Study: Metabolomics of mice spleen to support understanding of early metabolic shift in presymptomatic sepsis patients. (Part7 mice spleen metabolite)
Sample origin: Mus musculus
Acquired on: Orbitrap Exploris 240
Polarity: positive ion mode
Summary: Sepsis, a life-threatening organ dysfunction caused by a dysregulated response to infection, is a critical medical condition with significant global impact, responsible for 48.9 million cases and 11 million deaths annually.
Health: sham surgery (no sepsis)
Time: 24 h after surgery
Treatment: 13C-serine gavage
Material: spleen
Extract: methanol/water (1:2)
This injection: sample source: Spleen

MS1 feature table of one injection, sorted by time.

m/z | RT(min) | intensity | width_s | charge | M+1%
299.079 | 8.92 | 3.3e5 | 3 | - | -
149.045 | 8.92 | 2.8e5 | 3 | - | -
222.183 | 8.94 | 1.5e6 | 3 | 1 | 10
317.115 | 8.97 | 4.5e5 | 4 | - | -
181.049 | 8.97 | 4.3e5 | 4 | - | -
359.290 | 8.97 | 2.8e5 | 5 | - | -
233.211 | 8.98 | 4.6e5 | 3 | - | -
185.117 | 8.99 | 2.1e6 | 5 | 1 | 12
332.331 | 8.99 | 3.3e5 | 3 | - | -
217.143 | 8.99 | 3.2e5 | 9 | - | -
277.237 | 9.00 | 3.0e5 | 4 | - | -
399.235 | 9.01 | 6.8e5 | 4 | 1 | 22
359.243 | 9.01 | 3.4e5 | 4 | - | -
285.242 | 9.02 | 7.7e5 | 5 | 1 | 20
271.227 | 9.03 | 1.3e6 | 5 | 1 | 17
275.222 | 9.04 | 7.6e5 | 4 | - | -
191.086 | 9.06 | 2.1e6 | 3 | 1 | 18
275.258 | 9.06 | 7.5e5 | 3 | - | -
292.285 | 9.06 | 7.3e5 | 3 | - | -
233.190 | 9.06 | 5.2e5 | 3 | - | -
355.215 | 9.06 | 3.7e5 | 3 | - | -
392.281 | 9.07 | 6.3e5 | 6 | - | -
380.301 | 9.08 | 2.0e6 | 5 | 1 | 21
719.492 | 9.08 | 7.2e5 | 3 | 1 | 48
357.244 | 9.08 | 5.6e5 | 5 | - | -
415.247 | 9.08 | 3.3e5 | 7 | - | -
375.255 | 9.08 | 3.2e5 | 4 | - | -
406.297 | 9.08 | 3.1e5 | 5 | - | -
397.237 | 9.09 | 5.7e5 | 7 | 1 | 28
321.167 | 9.10 | 7.8e5 | 3 | - | -
709.080 | 9.10 | 3.3e5 | 4 | - | -
297.082 | 9.11 | 5.3e5 | 5 | - | -
200.201 | 9.12 | 1.4e6 | 4 | - | -
592.128 | 9.12 | 3.0e5 | 3 | - | -
416.367 | 9.13 | 1.4e6 | 4 | 1 | 26
363.320 | 9.13 | 3.5e5 | 3 | - | -
421.323 | 9.13 | 3.0e5 | 3 | - | -
247.227 | 9.16 | 8.3e5 | 6 | 1 | 16
440.268 | 9.18 | 2.7e6 | 4 | 1 | 22
423.241 | 9.18 | 5.8e5 | 4 | 1 | 24
